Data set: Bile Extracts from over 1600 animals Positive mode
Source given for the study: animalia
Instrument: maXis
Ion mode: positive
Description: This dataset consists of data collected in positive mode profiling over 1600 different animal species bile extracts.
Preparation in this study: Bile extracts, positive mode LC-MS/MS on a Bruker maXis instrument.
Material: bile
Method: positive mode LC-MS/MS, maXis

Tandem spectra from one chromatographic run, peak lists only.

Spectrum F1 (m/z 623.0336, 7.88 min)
**VERY STRONG (70-100%)** 623.029,540.005
**STRONG (30-70%)** 558.017,477.989
**MEDIUM (10-30%)** 541.010,475.993,455.993,415.971,413.973,393.972,351.954,331.955
**WEAK (0-10%)** 621.456,559.015,539.875,478.992,477.891,475.942,457.990,434.974,373.955,353.957,309.945,292.924,290.941,290.916,289.941,274.930,269.933,267.942,248.981,245.933,206.970,204.976,167.995,125.996

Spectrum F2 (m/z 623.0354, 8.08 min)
**VERY STRONG (70-100%)** 623.028,540.004
**STRONG (30-70%)** 558.015,477.990
**MEDIUM (10-30%)** 540.998,475.991,455.988,415.976,413.970,393.965,331.953,329.242
**WEAK (0-10%)** 621.394,620.430,602.024,559.022,478.965,477.918,475.912,457.981,455.924,393.922,391.300,373.959,353.954,351.963,349.964,291.937,289.912,274.936,258.184,247.932,245.934,171.017,168.004,155.023

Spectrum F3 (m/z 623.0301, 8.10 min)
**VERY STRONG (70-100%)** 623.030,540.006
**STRONG (30-70%)** 558.014,477.985
**MEDIUM (10-30%)** 541.008,475.990,455.991,415.974,413.975,393.971,171.016
**WEAK (0-10%)** 621.446,621.398,621.099,620.426,620.102,542.013,539.880,457.990,416.954,411.981,373.972,354.949,353.963,353.933,351.953,333.942,331.946,329.238,290.930,289.941,287.945,269.931,248.983,247.941,204.979

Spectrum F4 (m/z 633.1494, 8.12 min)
**VERY STRONG (70-100%)** 633.148
**WEAK (0-10%)** 631.435,630.451,374.076,373.094,362.009,359.063,358.062,357.062,357.025,356.068,355.063,338.331,330.237,329.228,302.056,301.061,300.062,300.012,299.066,293.136,287.997,287.009,285.007,283.051,268.984,264.266,227.035,226.037,225.050,224.064,223.061,152.180,149.022

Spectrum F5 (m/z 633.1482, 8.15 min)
**VERY STRONG (70-100%)** 633.149
**WEAK (0-10%)** 631.433,630.465,441.347,373.100,363.014,361.032,360.025,359.039,358.079,358.050,357.062,356.068,355.057,329.244,301.050,300.061,299.061,291.112,287.026,286.991,286.010,264.261,229.016,227.037,226.941,225.049,224.069,223.067,216.924,158.964,149.016,145.106,121.103

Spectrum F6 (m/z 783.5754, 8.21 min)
**VERY STRONG (70-100%)** 393.293,184.075
**STRONG (30-70%)** 413.267
**MEDIUM (10-30%)** 486.253,414.263,394.296,326.300,148.007
**WEAK (0-10%)** 781.438,725.553,724.491,625.404,607.482,526.236,487.277,472.256,441.323,432.270,394.242,393.231,393.159,364.131,338.305,326.121,313.057,310.922,305.902,301.147,267.275,245.974,241.191,226.922,200.939,184.021,176.146,158.971

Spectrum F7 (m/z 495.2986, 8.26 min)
**VERY STRONG (70-100%)** 495.298
**WEAK (0-10%)** 493.314,322.274,279.222,227.176,226.956,184.080,158.967,145.107,126.022

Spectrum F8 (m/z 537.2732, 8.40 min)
**VERY STRONG (70-100%)** 401.297
**STRONG (30-70%)** 402.304
**MEDIUM (10-30%)** 401.247,264.275,264.248,256.255,148.005
**WEAK (0-10%)** 535.395,502.266,502.231,403.300,282.278,276.284,200.954,196.113

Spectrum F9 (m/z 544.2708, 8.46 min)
**VERY STRONG (70-100%)** 544.263
**WEAK (0-10%)** 542.272,541.383,427.311,401.287,284.261,256.269,226.880,200.932,184.070,149.980,144.082

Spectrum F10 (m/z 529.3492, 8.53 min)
**VERY STRONG (70-100%)** 529.351
**WEAK (0-10%)** 527.408,511.308,226.929,221.043,204.041,158.968,135.011

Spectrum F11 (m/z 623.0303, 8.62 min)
**VERY STRONG (70-100%)** 623.032,540.004
**STRONG (30-70%)** 558.020
**MEDIUM (10-30%)** 541.004,477.981,475.990,455.988,455.956,416.316,415.968,415.311,413.977,393.972,333.947,331.955,289.943
**WEAK (0-10%)** 621.451,559.014,475.945,457.980,395.957,393.918,352.950,351.949,340.362,291.944,290.929,287.946,274.927,269.972,248.914,226.952,216.923,206.973,200.954,168.003

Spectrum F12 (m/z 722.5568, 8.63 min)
**VERY STRONG (70-100%)** 722.549
**STRONG (30-70%)** 184.075
**WEAK (0-10%)** 720.500,719.546,719.481,705.508,685.436,666.516,658.334,562.522,560.501,544.264,543.440,507.327,465.336,441.290,421.299,403.038,379.201,338.917,338.279,325.173,244.976,242.944,239.096,226.953,200.952,185.079,177.130,174.954,146.972,105.029,97.090

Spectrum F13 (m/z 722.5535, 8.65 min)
**VERY STRONG (70-100%)** 722.553
**STRONG (30-70%)** 184.076
**WEAK (0-10%)** 720.533,719.619,719.539,718.589,666.478,653.490,543.474,502.517,441.324,439.306,416.325,415.318,415.258,380.948,379.236,336.921,328.256,326.200,310.988,265.270,244.990,242.937,226.952,216.925,203.057,203.040,200.944,186.071,185.076,135.004

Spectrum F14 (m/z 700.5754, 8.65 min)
**VERY STRONG (70-100%)** 264.267
**STRONG (30-70%)** 184.073
**MEDIUM (10-30%)** 520.502,282.267,265.271,252.270,226.951,158.961
**WEAK (0-10%)** 700.586,698.526,643.414,640.471,570.814,560.259,521.469,520.542,504.512,502.491,490.488,394.890,371.096,360.317,341.307,339.237,299.055,294.935,292.928,283.280,282.230,266.277,252.243,249.172,201.952,200.948,189.079,95.077

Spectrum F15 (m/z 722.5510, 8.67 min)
**VERY STRONG (70-100%)** 722.548,184.074
**MEDIUM (10-30%)** 415.319
**WEAK (0-10%)** 720.923,720.581,719.587,719.510,719.442,718.614,685.472,685.415,667.471,666.486,647.373,604.447,543.466,542.494,416.257,409.164,380.926,337.278,301.124,294.929,264.269,257.015,244.980,242.940,236.170,234.918,226.954,215.132,200.946,200.918,184.001,158.969,135.019

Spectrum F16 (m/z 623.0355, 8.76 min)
**VERY STRONG (70-100%)** 623.031,540.007
**STRONG (30-70%)** 477.995,475.999,393.969
**MEDIUM (10-30%)** 621.116,558.015,541.012,455.985,415.964,413.976,351.960,333.941,331.957,290.927,274.937,248.981,229.964,226.957,158.966
**WEAK (0-10%)** 620.118,478.994,457.976,395.970,373.956,336.926,331.914,311.291,292.951,289.953,269.938,267.936,226.943,218.925,200.950,184.890

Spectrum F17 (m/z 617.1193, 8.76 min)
**VERY STRONG (70-100%)** 617.121
**MEDIUM (10-30%)** 226.957
**WEAK (0-10%)** 615.451,615.417,560.244,540.005,477.981,463.219,296.908,276.978,264.258,251.167,244.981,227.044,225.064,217.941,217.110,190.924,158.964

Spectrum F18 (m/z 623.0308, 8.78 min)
**VERY STRONG (70-100%)** 623.025,540.010
**STRONG (30-70%)** 558.021,477.993,455.989,393.967
**MEDIUM (10-30%)** 540.984,478.981,475.992,415.980,413.975,351.960,333.949,331.950,287.950,226.952,216.924
**WEAK (0-10%)** 621.380,621.105,620.130,494.010,476.979,475.957,458.008,429.335,429.277,414.968,329.962,312.294,311.291,289.950,270.003,264.937,226.874,204.975,168.005

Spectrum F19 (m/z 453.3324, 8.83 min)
**VERY STRONG (70-100%)** 453.330
**WEAK (0-10%)** 451.394,249.920

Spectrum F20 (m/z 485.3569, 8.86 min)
**VERY STRONG (70-100%)** 485.355,455.350
**MEDIUM (10-30%)** 456.340,429.320
**WEAK (0-10%)** 482.454,456.279,455.255,455.228,430.300,429.212,285.208,226.938,213.001,208.064,179.149,158.966

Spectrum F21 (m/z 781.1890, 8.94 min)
**VERY STRONG (70-100%)** 781.189
**WEAK (0-10%)** 542.487,374.062,372.095,361.005,360.024,359.023,358.065,357.057,356.064,355.063,301.060,299.066,285.011,225.060

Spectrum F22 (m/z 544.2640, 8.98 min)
**VERY STRONG (70-100%)** 544.267
**WEAK (0-10%)** 542.242,541.529,429.335,312.300,312.261,284.267,257.263,226.882,216.920,204.920,200.948,135.006

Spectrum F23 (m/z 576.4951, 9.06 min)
**VERY STRONG (70-100%)** 576.497
**WEAK (0-10%)** 574.444,573.475,573.419,443.317,389.167,372.073,301.076,216.926,211.065,200.935,195.103,176.990,158.964,135.002

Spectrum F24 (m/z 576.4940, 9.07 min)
**VERY STRONG (70-100%)** 576.496
**MEDIUM (10-30%)** 211.061
**WEAK (0-10%)** 573.445,507.467,361.298,302.192,253.200,249.161,243.949,226.957,216.921,190.173,158.957,123.118

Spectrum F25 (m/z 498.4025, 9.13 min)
**VERY STRONG (70-100%)** 498.402
**MEDIUM (10-30%)** 470.408,226.950,191.107,158.966
**WEAK (0-10%)** 473.312,471.411,470.365,470.327,470.273,429.337,427.338,378.276,305.286,243.206,228.950,221.104,219.101,192.105,190.095,176.051,174.096,162.137,161.030,128.959,128.019,107.971

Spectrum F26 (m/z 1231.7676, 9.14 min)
**VERY STRONG (70-100%)** 1231.765,1157.690
**STRONG (30-70%)** 1159.703,1158.708,1158.626,1156.681
**MEDIUM (10-30%)** 1214.779,1199.777,1198.754,1176.722,1176.648,1175.694,1174.707,1160.704,1158.557,1157.515,1157.470,1120.662,1119.648,1118.635,726.574,725.545,702.610,226.955
**WEAK (0-10%)** 1200.789,1161.697,1160.611,1158.502,1157.054,1130.697,1118.484,1117.613,938.553,753.572,725.504,362.921

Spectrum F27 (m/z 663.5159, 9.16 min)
**VERY STRONG (70-100%)** 663.514
**MEDIUM (10-30%)** 351.251
**WEAK (0-10%)** 661.502,660.525,646.613,644.476,631.517,631.481,626.598,614.578,507.368,409.277,408.284,407.273,405.225,352.253,349.231,333.242,321.189,314.275,313.278,311.294,309.277,282.275,266.291,265.268,264.266,253.263,252.257,252.220,226.955,225.077,158.969

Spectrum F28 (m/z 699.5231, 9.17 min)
**VERY STRONG (70-100%)** 184.074
**STRONG (30-70%)** 699.520
**MEDIUM (10-30%)** 697.523,697.496,633.509,361.222,359.214,226.949
**WEAK (0-10%)** 697.576,641.506,634.501,634.422,633.411,633.354,559.341,461.326,415.231,384.302,361.161,360.231,359.146,341.312,303.208,301.215,291.094,279.229,227.949,177.124,158.968,137.051,99.009

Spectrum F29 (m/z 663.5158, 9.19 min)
**VERY STRONG (70-100%)** 663.517
**MEDIUM (10-30%)** 351.249
**WEAK (0-10%)** 661.517,660.519,644.590,631.477,626.590,408.282,407.274,407.201,352.250,352.170,349.234,314.277,313.274,283.255,282.273,265.274,264.269,252.271,105.075

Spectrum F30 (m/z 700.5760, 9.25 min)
**VERY STRONG (70-100%)** 700.583,184.074
**MEDIUM (10-30%)** 633.501,632.507,631.493,631.446,359.222,226.953
**WEAK (0-10%)** 698.502,698.421,697.518,635.523,634.529,634.487,632.450,632.340,611.457,572.386,571.400,533.393,529.385,435.309,362.930,361.230,360.317,347.233,336.235,321.249,200.950,185.085,184.012,183.986,158.961,137.049,125.000,104.111

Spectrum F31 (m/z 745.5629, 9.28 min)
**VERY STRONG (70-100%)** 745.561
**MEDIUM (10-30%)** 406.259,405.261
**WEAK (0-10%)** 743.586,743.521,742.556,729.503,715.559,683.516,645.473,545.218,544.258,542.252,461.282,461.229,407.254,364.242,363.212,360.322,357.237,351.217,293.137,270.987,226.954,200.954,193.195,155.133,146.977

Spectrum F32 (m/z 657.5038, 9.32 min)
**VERY STRONG (70-100%)** 657.501
**STRONG (30-70%)** 319.222
**MEDIUM (10-30%)** 375.244
**WEAK (0-10%)** 655.491,590.494,586.459,544.231,450.333,399.245,383.918,376.258,376.231,374.218,343.224,340.302,339.286,325.216,321.225,320.225,320.183,319.142,315.197,291.191,233.123,226.949,216.928,200.948,142.886,113.095

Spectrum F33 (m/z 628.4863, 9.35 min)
**VERY STRONG (70-100%)** 560.500
**STRONG (30-70%)** 561.504,319.222
**MEDIUM (10-30%)** 562.494,375.255
**WEAK (0-10%)** 626.478,562.451,561.307,560.389,560.333,560.249,559.403,542.486,454.172,371.220,357.250,349.240,343.227,325.192,320.215,313.271,313.194,312.316,289.892,251.102,226.945,218.922,164.913,163.077,158.959,135.004

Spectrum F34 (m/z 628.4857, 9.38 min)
**VERY STRONG (70-100%)** 560.499
**STRONG (30-70%)** 561.498
**WEAK (0-10%)** 562.513,561.358,560.383,560.342,560.268,375.251,319.222,313.262,226.951

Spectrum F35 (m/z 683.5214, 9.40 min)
**VERY STRONG (70-100%)** 683.518
**STRONG (30-70%)** 681.502
**MEDIUM (10-30%)** 343.226,341.206
**WEAK (0-10%)** 681.312,680.551,561.483,560.490,549.312,545.276,544.263,399.251,399.194,398.240,397.230,397.160,347.195,344.222,343.303,343.162,342.313,342.209,341.306,341.261,325.212,285.271,283.203,249.264,230.043,226.957,216.924,165.163,163.149,158.967,147.097,137.046

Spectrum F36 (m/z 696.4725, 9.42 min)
**VERY STRONG (70-100%)** 560.497
**STRONG (30-70%)** 561.506
**MEDIUM (10-30%)** 560.389,226.953
**WEAK (0-10%)** 694.551,693.500,629.494,570.403,569.373,562.490,561.230,560.307,560.236,544.273,429.304,379.280,375.072,326.912,312.049,301.206,282.274,252.262,216.929,200.950,191.038,158.964,142.932

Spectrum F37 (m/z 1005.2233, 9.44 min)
**VERY STRONG (70-100%)** 1005.227
**MEDIUM (10-30%)** 226.953,216.923,200.947
**WEAK (0-10%)** 1002.268,871.764,725.557,681.503,569.388,560.492,519.448,478.816,468.960,394.901,362.931,294.932,270.981,218.921

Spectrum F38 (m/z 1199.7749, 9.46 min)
**VERY STRONG (70-100%)** 1199.779
**WEAK (0-10%)** 1197.747,1197.688,725.563,561.497,472.899,362.929,226.945,218.915,176.068

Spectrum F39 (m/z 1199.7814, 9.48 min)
**VERY STRONG (70-100%)** 1199.776
**WEAK (0-10%)** 1197.778,1197.635,726.567,725.568,709.544,694.831,522.950,430.905,420.871,410.854,362.942,314.035,226.960

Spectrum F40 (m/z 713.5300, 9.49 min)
**VERY STRONG (70-100%)** 713.530
**MEDIUM (10-30%)** 559.400,429.254,373.228
**WEAK (0-10%)** 711.609,711.442,684.544,648.464,430.263,410.256,377.223,375.237,374.219,374.169,342.264,341.321,317.209,282.272,232.894,216.913,200.936,142.939,137.033
